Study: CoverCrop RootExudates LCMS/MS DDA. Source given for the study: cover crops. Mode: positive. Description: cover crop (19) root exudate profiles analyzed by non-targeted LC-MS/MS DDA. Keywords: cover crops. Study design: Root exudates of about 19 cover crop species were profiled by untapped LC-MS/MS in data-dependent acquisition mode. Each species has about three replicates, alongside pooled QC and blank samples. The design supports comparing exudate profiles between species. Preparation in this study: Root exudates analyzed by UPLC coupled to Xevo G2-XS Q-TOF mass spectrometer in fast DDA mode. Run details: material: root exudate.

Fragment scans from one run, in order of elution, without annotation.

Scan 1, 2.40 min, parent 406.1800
388.194 329
244.152 999
240.131 75
226.149 196
226.139 164
196.136 69
178.126 193
167.075 84
142.129 72
136.077 119
128.044 65
116.070 120
113.122 84
96.050 71

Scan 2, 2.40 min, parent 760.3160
760.310 689
743.341 130
743.315 314
742.318 999
628.274 82
557.074 61
533.214 86
533.026 55
346.189 118
287.101 63
232.163 59
232.151 173
214.146 284
169.930 57

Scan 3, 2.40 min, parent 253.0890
235.156 120
194.059 316
194.043 88
162.098 93
157.081 108
150.036 199
150.021 271
149.026 227
148.110 84
121.089 72
121.084 122
120.087 876
120.079 999
107.057 75

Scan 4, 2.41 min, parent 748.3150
748.325 999
731.341 132
731.317 400
730.352 119
730.327 264
730.301 275
588.238 54
533.113 50
460.089 56
344.138 50
245.163 85
244.152 77
169.049 52
115.036 50

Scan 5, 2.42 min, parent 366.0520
332.037 394
331.194 217
323.134 197
302.111 256
296.128 217
296.117 217
204.029 999
204.018 212
192.081 263
185.035 322
173.022 269
167.041 282
141.059 230
121.028 276

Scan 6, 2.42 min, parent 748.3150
748.326 999
731.321 102
730.342 139
730.306 785
673.258 427
642.085 98
512.197 127
497.145 90
440.155 113
395.057 81
387.124 118
333.150 150
244.167 155
244.152 378

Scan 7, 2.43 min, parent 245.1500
228.159 102
182.116 79
114.089 69
101.116 82
101.062 89
100.113 999
98.098 301
85.027 128
83.086 138
83.054 77
81.075 131
81.069 84
79.059 61
55.054 79

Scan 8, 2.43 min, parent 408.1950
390.213 176
390.194 77
279.134 52
262.168 106
246.131 57
245.157 254
244.158 999
227.150 66
226.145 260
213.129 75
211.081 56
166.071 111
120.092 88
88.044 60

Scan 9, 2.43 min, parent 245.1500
228.159 77
182.150 57
182.120 33
164.115 34
114.089 46
102.057 35
100.113 999
99.047 34
98.098 165
85.028 116
83.086 52
83.051 68
81.072 98
55.053 36

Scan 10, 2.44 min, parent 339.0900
293.111 29
279.095 27
236.090 28
225.094 32
209.054 30
206.081 57
197.097 29
175.060 54
174.058 999
163.041 127
163.033 49
147.046 108
130.034 50
110.075 34

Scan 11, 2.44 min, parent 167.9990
151.056 104
123.032 51
122.025 999
118.946 55
94.065 69
91.054 51
86.936 58
85.987 53
84.961 90
81.072 58
80.051 106
78.039 64
78.034 208
67.018 51

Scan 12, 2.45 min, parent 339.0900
296.110 115
262.093 99
261.086 121
240.033 107
187.026 107
177.026 156
175.066 302
175.015 107
174.058 999
167.095 200
160.074 121
148.049 104
133.076 121
123.089 99

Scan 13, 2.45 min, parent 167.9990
154.019 69
131.087 66
124.038 212
123.029 69
123.022 100
122.035 162
122.025 999
109.073 62
94.072 140
82.043 59
78.034 202
71.047 54
68.981 52
53.040 84

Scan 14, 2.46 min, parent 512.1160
485.146 201
380.186 149
378.224 258
378.086 138
355.075 138
351.115 230
351.079 161
332.187 149
331.103 494
322.976 138
295.103 155
268.116 999
234.090 149
223.087 247

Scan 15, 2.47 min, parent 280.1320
263.128 226
202.873 226
202.057 999
202.045 746
201.054 617
201.043 162
173.055 207
162.038 218
147.054 195
147.041 161
136.063 409
120.089 276
120.079 854
69.032 165

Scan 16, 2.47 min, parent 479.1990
277.157 161
277.149 106
276.146 999
258.144 270
258.131 590
240.128 183
240.120 103
204.090 372
204.082 240
178.124 203
168.065 210
155.123 124
138.062 158
138.053 267

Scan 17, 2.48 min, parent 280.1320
251.266 114
202.050 999
201.054 191
201.044 221
182.076 112
175.068 86
174.053 154
163.042 99
162.048 183
156.178 93
136.062 316
121.092 118
121.086 107
120.081 97

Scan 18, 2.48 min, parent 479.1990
462.218 106
461.205 153
314.153 75
276.145 999
259.136 145
258.134 539
214.157 82
204.095 241
187.111 154
178.125 170
138.058 387
138.052 155
126.055 97
118.092 80

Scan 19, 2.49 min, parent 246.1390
229.167 124
228.158 997
146.084 221
146.078 91
134.098 52
117.059 78
115.099 74
114.093 55
102.057 67
99.046 999
98.097 125
85.030 214
83.088 129
71.047 55

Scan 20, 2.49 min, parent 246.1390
228.161 999
147.086 37
146.090 31
146.081 126
128.084 34
128.076 49
112.116 42
99.046 734
98.102 129
98.095 90
84.046 67
73.034 37
72.043 49
55.059 30

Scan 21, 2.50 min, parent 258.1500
214.205 43
213.165 48
206.120 118
178.126 76
128.071 80
114.093 999
111.044 95
110.058 27
100.073 74
97.066 31
96.087 73
96.081 103
72.080 35
69.076 38

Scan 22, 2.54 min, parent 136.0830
122.087 66
121.091 999
121.081 214
120.080 269
119.041 47
108.079 31
92.021 38
81.051 49
81.044 31
79.051 92
79.030 35
77.047 52
77.039 36
66.044 31

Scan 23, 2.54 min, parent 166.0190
150.035 97
148.035 40
131.058 43
121.081 72
121.031 47
120.088 56
120.079 193
111.097 40
110.035 48
93.077 53
84.961 999
79.050 120
77.040 102
65.042 73

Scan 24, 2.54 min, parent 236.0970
191.062 179
188.111 138
166.094 168
154.059 227
154.051 981
143.022 171
139.047 207
138.100 127
136.044 559
120.083 999
108.043 220
106.073 184
105.071 462
103.068 138

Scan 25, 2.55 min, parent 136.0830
121.125 56
121.095 455
121.088 999
120.081 700
105.080 136
105.060 53
94.044 139
93.028 125
92.024 72
79.056 75
77.038 203
68.989 53
66.030 91
65.017 69

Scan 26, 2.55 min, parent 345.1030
328.121 129
327.120 999
285.115 94
285.099 46
284.118 374
284.106 175
260.122 65
259.126 554
257.102 67
238.064 46
194.073 68
134.060 58
132.046 132
132.041 60

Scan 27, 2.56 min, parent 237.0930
166.092 153
166.082 78
139.055 110
139.050 57
136.037 52
131.052 57
122.098 64
121.038 58
120.088 220
120.081 999
120.041 81
105.069 49
103.058 69
91.056 68

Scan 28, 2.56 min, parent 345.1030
328.127 82
327.121 999
285.120 37
285.098 35
284.116 354
260.121 37
259.128 149
259.115 144
257.108 34
242.095 62
151.065 23
134.066 27
133.048 53
132.045 149

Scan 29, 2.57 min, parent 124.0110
122.024 95
107.081 42
106.038 69
97.051 46
96.046 42
92.057 138
82.052 42
81.050 97
80.051 999
79.046 74
79.040 42
78.037 657
78.033 356
53.038 76

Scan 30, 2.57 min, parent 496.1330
479.245 143
478.269 77
478.226 224
478.144 67
450.153 68
368.117 82
367.135 78
367.114 999
349.107 177
306.092 91
246.056 135
233.163 85
232.157 143
214.147 640
